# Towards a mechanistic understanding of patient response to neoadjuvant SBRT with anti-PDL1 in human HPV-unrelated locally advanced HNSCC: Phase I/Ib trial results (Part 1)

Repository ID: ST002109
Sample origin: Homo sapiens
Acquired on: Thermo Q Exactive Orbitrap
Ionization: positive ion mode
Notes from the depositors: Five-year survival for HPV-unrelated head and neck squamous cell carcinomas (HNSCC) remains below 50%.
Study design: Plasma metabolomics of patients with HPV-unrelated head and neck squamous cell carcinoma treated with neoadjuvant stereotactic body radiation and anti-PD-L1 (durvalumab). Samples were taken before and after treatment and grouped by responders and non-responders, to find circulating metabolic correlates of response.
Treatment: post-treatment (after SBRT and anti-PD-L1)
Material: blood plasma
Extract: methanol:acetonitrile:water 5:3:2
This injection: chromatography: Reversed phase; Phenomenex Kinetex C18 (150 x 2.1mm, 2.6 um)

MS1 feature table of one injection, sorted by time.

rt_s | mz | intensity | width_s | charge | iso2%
168 | 297.242 | 8.6e3 | 6 | - | -
169 | 122.084 | 8.4e3 | 5 | - | -
169 | 669.174 | 7.8e3 | 3 | - | -
169 | 83.081 | 2.5e4 | 12 | - | -
169 | 299.079 | 1.3e4 | 9 | - | -
169 | 224.067 | 1.1e4 | 7 | - | -
169 | 281.052 | 1.1e4 | 6 | - | -
169 | 124.059 | 1.0e4 | 7 | - | -
169 | 121.059 | 9.9e3 | 6 | - | -
169 | 113.091 | 9.5e3 | 6 | - | -
169 | 132.066 | 8.9e3 | 5 | - | -
169 | 186.131 | 8.7e3 | 11 | - | -
169 | 118.123 | 8.1e3 | 4 | - | -
169 | 113.060 | 4.2e4 | 4 | - | -
169 | 675.543 | 1.3e4 | 10 | - | -
169 | 227.104 | 1.2e4 | 4 | - | -
169 | 227.154 | 1.1e4 | 8 | - | -
169 | 224.012 | 1.1e4 | 7 | - | -
169 | 139.123 | 8.2e3 | 4 | - | -
169 | 776.606 | 7.7e3 | 6 | - | -
170 | 219.107 | 9.9e3 | 8 | - | -
170 | 143.045 | 9.6e3 | 3 | - | -
170 | 100.087 | 9.6e3 | 5 | - | -
170 | 86.072 | 8.3e3 | 4 | - | -
170 | 128.046 | 1.4e4 | 26 | - | -
170 | 169.145 | 1.1e4 | 5 | - | -
170 | 127.106 | 9.3e3 | 4 | - | -
170 | 112.095 | 7.2e3 | 2 | - | -
171 | 72.058 | 1.0e4 | 6 | - | -
171 | 99.069 | 8.4e3 | 4 | - | -
171 | 85.062 | 7.7e3 | 4 | - | -
171 | 155.118 | 8.1e3 | 3 | - | -
171 | 114.043 | 7.2e3 | 3 | - | -
171 | 104.107 | 2.4e5 | 2 | - | -
171 | 281.165 | 1.3e4 | 5 | - | -
172 | 154.134 | 8.4e3 | 3 | - | -
172 | 315.093 | 7.5e3 | 4 | - | -
172 | 156.065 | 9.1e3 | 4 | - | -
173 | 145.097 | 8.0e3 | 8 | - | -
173 | 83.486 | 2.6e4 | 6 | - | -
173 | 268.263 | 2.0e4 | 3 | - | -
173 | 813.618 | 1.5e4 | 6 | - | -
173 | 225.139 | 1.1e4 | 10 | - | -
173 | 111.044 | 1.1e4 | 3 | - | -
173 | 797.585 | 1.1e4 | 6 | - | -
173 | 540.446 | 8.5e3 | 2 | - | -
173 | 136.076 | 1.2e4 | 10 | - | -
173 | 194.140 | 1.1e4 | 4 | - | -
173 | 116.046 | 9.6e3 | 5 | - | -
173 | 356.069 | 7.5e3 | 4 | - | -
174 | 104.107 | 2.5e5 | 2 | - | -
174 | 127.062 | 1.0e4 | 6 | - | -
174 | 179.056 | 9.3e3 | 4 | - | -
174 | 112.063 | 7.1e4 | 37 | - | -
174 | 67.030 | 9.5e3 | 5 | - | -
174 | 230.103 | 8.8e3 | 4 | - | -
175 | 391.284 | 1.3e4 | 9 | - | -
175 | 257.114 | 1.1e4 | 5 | - | -
175 | 151.087 | 8.9e3 | 5 | - | -
175 | 297.242 | 7.5e3 | 2 | - | -
175 | 155.107 | 7.4e3 | 6 | - | -
175 | 520.339 | 7.0e4 | 14 | - | -
175 | 369.351 | 4.4e4 | 4 | - | -
175 | 101.108 | 1.9e4 | 6 | - | -
175 | 73.077 | 1.4e4 | 6 | - | -
175 | 265.252 | 1.3e4 | 2 | - | -
175 | 374.098 | 1.3e4 | 10 | - | -
175 | 122.925 | 1.2e4 | 3 | - | -
175 | 227.154 | 1.1e4 | 3 | - | -
175 | 136.112 | 1.0e4 | 3 | - | -
175 | 129.102 | 1.0e4 | 7 | - | -
175 | 216.088 | 9.2e3 | 10 | - | -
175 | 824.555 | 8.9e3 | 6 | - | -
176 | 736.574 | 1.3e4 | 7 | - | -
176 | 114.079 | 1.0e4 | 8 | - | -
176 | 76.059 | 9.9e3 | 13 | - | -
176 | 82.639 | 1.9e4 | 2 | - | -
176 | 142.050 | 1.0e4 | 5 | - | -
176 | 158.118 | 8.3e3 | 5 | - | -
177 | 521.343 | 2.8e4 | 4 | - | -
177 | 99.019 | 1.3e4 | 9 | - | -
177 | 366.336 | 1.3e4 | 6 | - | -
177 | 793.557 | 1.2e4 | 8 | - | -
177 | 465.128 | 1.1e4 | 4 | - | -
177 | 170.096 | 1.1e4 | 4 | - | -
177 | 151.069 | 8.9e3 | 4 | - | -
178 | 85.061 | 1.2e4 | 6 | - | -
178 | 241.074 | 1.2e4 | 6 | - | -
178 | 669.174 | 1.1e4 | 10 | - | -
178 | 269.211 | 1.1e4 | 10 | - | -
178 | 230.103 | 8.0e3 | 4 | - | -
178 | 198.107 | 1.4e4 | 13 | - | -
178 | 168.065 | 1.3e4 | 26 | - | -
178 | 111.044 | 1.2e4 | 6 | - | -
178 | 156.065 | 1.1e4 | 8 | - | -
178 | 245.114 | 1.1e4 | 4 | - | -
178 | 224.067 | 1.0e4 | 6 | - | -
178 | 196.119 | 9.8e3 | 6 | - | -
178 | 109.059 | 9.7e3 | 9 | - | -
178 | 253.216 | 8.1e3 | 4 | - | -
179 | 113.060 | 4.7e4 | 9 | - | -
179 | 227.104 | 1.4e4 | 6 | - | -
179 | 178.097 | 1.2e4 | 2 | - | -
179 | 281.051 | 1.2e4 | 3 | - | -
179 | 87.045 | 1.2e4 | 25 | - | -
179 | 181.085 | 1.1e4 | 4 | - | -
179 | 109.102 | 1.0e4 | 19 | - | -
179 | 166.080 | 8.5e3 | 4 | - | -
180 | 226.180 | 3.9e4 | 3 | - | -
180 | 99.045 | 1.5e4 | 17 | - | -
180 | 161.078 | 1.1e4 | 3 | - | -
181 | 209.153 | 1.9e4 | 6 | - | -
181 | 408.308 | 1.9e4 | 2 | - | -
181 | 281.165 | 1.6e4 | 4 | - | -
181 | 186.131 | 1.2e4 | 4 | - | -
181 | 192.101 | 1.1e4 | 10 | - | -
181 | 179.056 | 1.1e4 | 4 | - | -
181 | 181.145 | 9.4e3 | 6 | - | -
181 | 142.089 | 1.4e4 | 12 | - | -
181 | 809.585 | 7.0e4 | 8 | - | -
181 | 732.553 | 5.9e4 | 6 | - | -
181 | 795.571 | 2.7e4 | 9 | - | -
181 | 771.571 | 1.8e4 | 30 | - | -
181 | 783.067 | 1.6e4 | 12 | - | -
181 | 811.667 | 1.2e4 | 5 | - | -
182 | 536.165 | 4.8e4 | 6 | 1 | -
182 | 369.351 | 4.6e4 | 8 | - | -
182 | 108.081 | 2.6e4 | 6 | - | -
182 | 136.076 | 1.4e4 | 4 | - | -
182 | 122.084 | 1.2e4 | 10 | - | -
182 | 121.040 | 9.5e3 | 2 | - | -
183 | 112.896 | 2.6e4 | 4 | - | -
183 | 132.066 | 1.2e4 | 11 | - | -
183 | 156.042 | 1.2e4 | 2 | - | -
183 | 297.242 | 1.2e4 | 2 | - | -
183 | 756.551 | 4.2e4 | 4 | - | -
183 | 542.321 | 2.5e4 | 12 | - | -
183 | 370.355 | 1.6e4 | 3 | - | -
183 | 222.098 | 1.2e4 | 3 | - | -
183 | 134.045 | 1.1e4 | 16 | - | -
183 | 804.550 | 1.1e5 | 9 | 1 | -
183 | 228.196 | 4.3e4 | 3 | - | -
183 | 82.639 | 3.9e4 | 2 | - | -
183 | 83.486 | 3.7e4 | 2 | - | -
183 | 796.581 | 2.5e4 | 5 | - | -
183 | 794.565 | 2.4e4 | 8 | - | -
183 | 244.190 | 2.4e4 | 3 | - | -
183 | 164.118 | 1.2e4 | 7 | - | -
183 | 133.076 | 1.1e4 | 3 | - | -
183 | 72.058 | 1.1e4 | 6 | - | -
184 | 113.060 | 4.4e4 | 5 | - | -
184 | 283.263 | 3.3e4 | 6 | - | -
184 | 556.173 | 1.5e4 | 9 | - | -
184 | 125.035 | 1.4e4 | 5 | - | -
184 | 102.068 | 8.7e3 | 3 | - | -
184 | 111.056 | 1.2e5 | 19 | - | -
184 | 112.076 | 2.0e4 | 8 | - | -
184 | 86.037 | 1.7e4 | 21 | - | -
185 | 171.076 | 4.1e4 | 55 | - | -
185 | 109.059 | 1.7e4 | 3 | - | -
185 | 197.067 | 1.7e4 | 5 | - | -
185 | 229.119 | 1.6e4 | 6 | - | -
185 | 227.104 | 1.5e4 | 3 | - | -
185 | 151.069 | 1.4e4 | 5 | - | -
185 | 144.138 | 1.4e4 | 4 | - | -
185 | 99.044 | 1.3e4 | 4 | - | -
185 | 156.113 | 1.0e4 | 5 | - | -
185 | 112.095 | 9.8e3 | 4 | - | -
185 | 798.539 | 2.3e4 | 7 | - | -
185 | 257.114 | 1.6e4 | 12 | - | -
185 | 224.012 | 1.6e4 | 12 | - | -
185 | 70.041 | 1.4e4 | 3 | - | -
185 | 226.216 | 1.3e4 | 3 | - | -
186 | 105.043 | 2.5e5 | 2 | - | -
186 | 628.194 | 8.1e4 | 7 | 1 | 37
186 | 774.599 | 7.0e4 | 3 | - | -
186 | 768.551 | 6.1e4 | 3 | 1 | -
186 | 735.571 | 5.1e4 | 2 | - | -
186 | 146.117 | 4.9e4 | 2 | - | -
186 | 122.097 | 2.8e4 | 9 | - | -
186 | 725.556 | 2.4e4 | 3 | - | -
186 | 668.618 | 2.4e4 | 9 | - | -
186 | 807.570 | 2.2e4 | 2 | - | -
186 | 429.373 | 2.2e4 | 5 | - | -
186 | 154.134 | 2.1e4 | 4 | - | -
186 | 96.922 | 2.0e4 | 4 | - | -
186 | 236.998 | 1.9e4 | 2 | - | -
186 | 431.384 | 1.8e4 | 4 | - | -
186 | 213.142 | 1.6e4 | 14 | - | -
186 | 268.263 | 1.6e4 | 11 | - | -
186 | 227.154 | 1.2e4 | 8 | - | -
186 | 85.061 | 1.2e4 | 5 | - | -
188 | 86.072 | 1.4e4 | 8 | - | -
188 | 84.045 | 3.0e5 | 19 | 1 | -
188 | 113.060 | 5.0e4 | 2 | - | -
188 | 85.068 | 2.9e4 | 10 | - | -
188 | 99.044 | 1.7e4 | 2 | - | -
188 | 136.076 | 1.7e4 | 3 | - | -
188 | 181.026 | 1.6e4 | 12 | - | -
188 | 168.065 | 1.6e4 | 5 | - | -
